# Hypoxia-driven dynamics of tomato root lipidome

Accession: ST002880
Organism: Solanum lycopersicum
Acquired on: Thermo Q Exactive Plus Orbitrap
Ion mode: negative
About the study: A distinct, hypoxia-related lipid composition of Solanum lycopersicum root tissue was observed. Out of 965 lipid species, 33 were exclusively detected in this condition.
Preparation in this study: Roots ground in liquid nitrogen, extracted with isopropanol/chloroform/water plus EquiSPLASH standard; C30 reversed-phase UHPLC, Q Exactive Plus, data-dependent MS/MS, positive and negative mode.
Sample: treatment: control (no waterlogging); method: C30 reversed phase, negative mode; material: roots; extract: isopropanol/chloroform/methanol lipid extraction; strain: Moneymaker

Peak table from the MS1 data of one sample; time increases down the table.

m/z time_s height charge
199.8503 686 2.1e5 -
113.0229 686 2.0e5 -
112.9807 686 1.5e5 -
134.9205 686 1.4e5 -
117.9238 686 1.3e5 -
115.9597 686 1.0e5 -
115.9159 686 8.5e4 -
260.8990 686 7.4e4 -
144.9786 686 7.1e4 -
144.9174 686 6.7e4 -
342.8550 686 6.6e4 -
796.5129 686 3.0e5 1
770.4978 686 2.1e5 1
112.9883 686 1.6e5 -
112.9458 686 1.5e5 -
114.9885 686 9.0e4 -
158.9897 686 7.7e4 -
112.9445 688 1.2e5 -
146.9224 689 1.4e5 -
116.9196 689 4.9e5 -
766.5361 693 6.4e4 -
705.4715 694 6.4e4 1
117.9349 695 2.5e5 -
113.0227 695 9.0e4 -
789.5485 701 5.3e5 1
830.5726 701 9.1e4 1
784.5135 703 5.1e5 -
935.5190 708 9.0e4 1
985.6102 709 3.5e5 1
113.9248 709 2.0e5 -
742.5477 709 4.9e5 1
149.9357 709 3.7e5 -
856.5246 709 1.0e5 1
113.0230 709 8.7e4 -
134.8933 709 7.6e4 -
719.4871 710 1.8e5 1
112.9799 710 6.7e4 -
146.9221 712 1.3e5 -
578.4190 712 6.7e4 1
113.0225 712 1.1e5 -
741.4716 713 1.0e5 1
142.9277 713 1.9e5 -
715.4560 713 7.8e4 -
669.4503 714 4.6e5 1
117.9177 714 1.7e5 -
772.5165 714 7.3e4 -
112.9874 715 6.9e4 -
113.9248 715 2.5e5 -
112.9453 716 8.7e4 -
840.5453 716 1.8e5 1
814.5610 716 1.1e5 1
726.5501 716 9.8e4 1
112.9801 716 9.3e4 -
146.9221 717 1.3e5 -
112.9803 717 8.5e4 -
149.9357 717 4.2e5 -
859.5340 717 3.6e5 1
767.5316 717 1.5e5 1
100.9245 718 1.2e5 1
136.8903 720 7.9e4 -
133.9223 721 2.3e5 -
134.8933 721 2.3e5 -
146.9221 721 1.2e5 -
113.0231 721 9.7e4 -
142.9277 722 2.0e5 -
313.0783 723 1.0e5 1
146.9221 724 1.2e5 -
955.2317 724 1.4e5 1
239.0592 724 7.0e4 -
146.9221 725 1.4e5 -
113.0231 725 8.3e4 -
134.8933 727 4.9e5 -
200.8581 727 6.6e4 -
258.9006 728 1.7e5 -
136.8903 728 1.5e5 -
134.8934 728 4.9e5 -
116.9195 729 4.7e5 -
838.4335 730 1.0e5 1
561.5230 731 7.3e4 1
887.4384 732 7.0e4 -
707.4868 733 1.6e5 1
831.5295 733 9.6e4 1
852.5752 733 7.1e4 1
116.9196 734 4.7e5 -
845.4276 735 3.4e5 -
760.5575 735 9.5e4 -
113.9248 736 2.5e5 -
846.4303 736 2.1e5 -
742.5024 737 4.1e5 1
598.5054 737 3.3e5 1
117.9177 737 1.7e5 -
112.9458 738 9.0e4 -
112.9800 738 6.7e4 -
142.9277 739 2.1e5 -
222.8777 739 1.2e5 -
666.4927 739 9.8e4 1
595.4214 739 1.0e5 1
117.9352 740 3.6e5 -
405.3373 740 3.4e5 1
134.8936 740 1.7e5 -
113.0226 741 1.3e5 -
112.9802 741 1.0e5 -
753.5417 742 4.0e5 1
664.4772 743 2.2e5 1
710.4666 743 2.2e5 1
145.9224 744 5.1e5 -
113.9248 744 2.8e5 -
596.4896 744 2.3e5 1
112.9802 744 1.1e5 -
112.9448 744 9.6e4 -
756.5188 744 9.5e4 1
835.5582 745 9.9e4 1
771.5183 746 1.0e5 -
113.9248 747 2.8e5 -
231.9313 747 2.0e5 -
112.9460 747 8.4e4 -
756.5629 750 1.0e5 1
113.0222 750 8.9e4 -
859.5342 752 3.3e5 1
973.6104 752 3.0e5 1
101.9323 753 2.4e5 -
100.9245 753 1.7e5 -
112.9801 753 1.6e5 -
112.9452 753 1.5e5 -
158.9672 753 6.6e4 -
173.9253 753 6.5e4 -
158.9091 753 6.4e4 -
133.9223 754 3.3e5 -
776.5450 754 2.1e5 1
112.9808 754 1.4e5 -
129.0180 754 6.5e4 -
798.5287 755 2.2e5 1
158.9810 755 7.0e4 -
113.9875 756 4.7e5 -
216.8790 756 7.1e4 -
228.9054 756 6.4e4 -
102.9305 757 6.8e4 -
226.9780 757 2.9e5 1
131.9143 757 1.1e5 -
158.9810 757 6.7e4 -
101.9400 757 6.4e4 -
149.9357 758 4.7e5 -
142.9278 758 3.5e5 -
114.9327 758 2.5e5 -
130.9277 758 1.8e5 -
786.5735 758 1.2e5 1
114.9885 758 1.0e5 -
213.9101 758 9.4e4 -
873.5498 758 8.3e4 1
146.9206 758 1.5e5 -
158.9673 758 8.0e4 -
159.0652 758 7.5e4 -
159.0395 758 7.2e4 -
115.9601 758 7.2e4 -
101.9226 758 7.0e4 -
158.9897 759 7.0e4 -
683.4658 760 1.8e5 1
133.9223 761 3.9e5 -
764.5231 761 1.9e5 1
739.5405 761 1.2e5 -
134.9205 761 9.9e4 -
117.9237 761 8.6e4 -
199.8503 761 7.9e4 -
189.9203 762 4.1e5 -
117.9177 762 3.0e5 -
259.9006 762 1.9e5 -
131.9143 762 1.5e5 1
112.9874 762 1.4e5 -
256.9062 762 8.7e4 -
201.8583 762 7.7e4 -
118.9351 762 7.4e4 -
127.0386 762 6.4e4 -
113.9248 762 5.1e5 -
134.8934 762 3.7e5 -
200.8582 762 3.2e5 -
101.9323 762 2.7e5 1
118.9228 762 2.5e5 -
784.5136 762 2.5e5 1
145.9300 762 1.8e5 -
136.8904 762 1.5e5 -
112.9458 762 1.5e5 -
160.9173 762 1.5e5 -
118.9255 762 1.5e5 -
219.8781 762 8.1e4 -
115.9235 762 7.6e4 -
115.8794 762 7.3e4 -
752.5237 763 5.3e5 1
793.5142 763 2.4e5 1
121.0281 763 1.3e5 -
303.8984 763 8.8e4 -
117.9177 764 2.6e5 -
112.9809 765 9.4e4 -
764.5457 767 1.6e5 -
475.3793 767 9.5e4 -
248.9602 767 6.5e4 -
145.0494 769 1.4e5 -
116.9195 770 4.3e5 -
112.9447 771 8.2e4 -
951.4900 771 7.7e4 1
113.0230 772 8.6e4 -
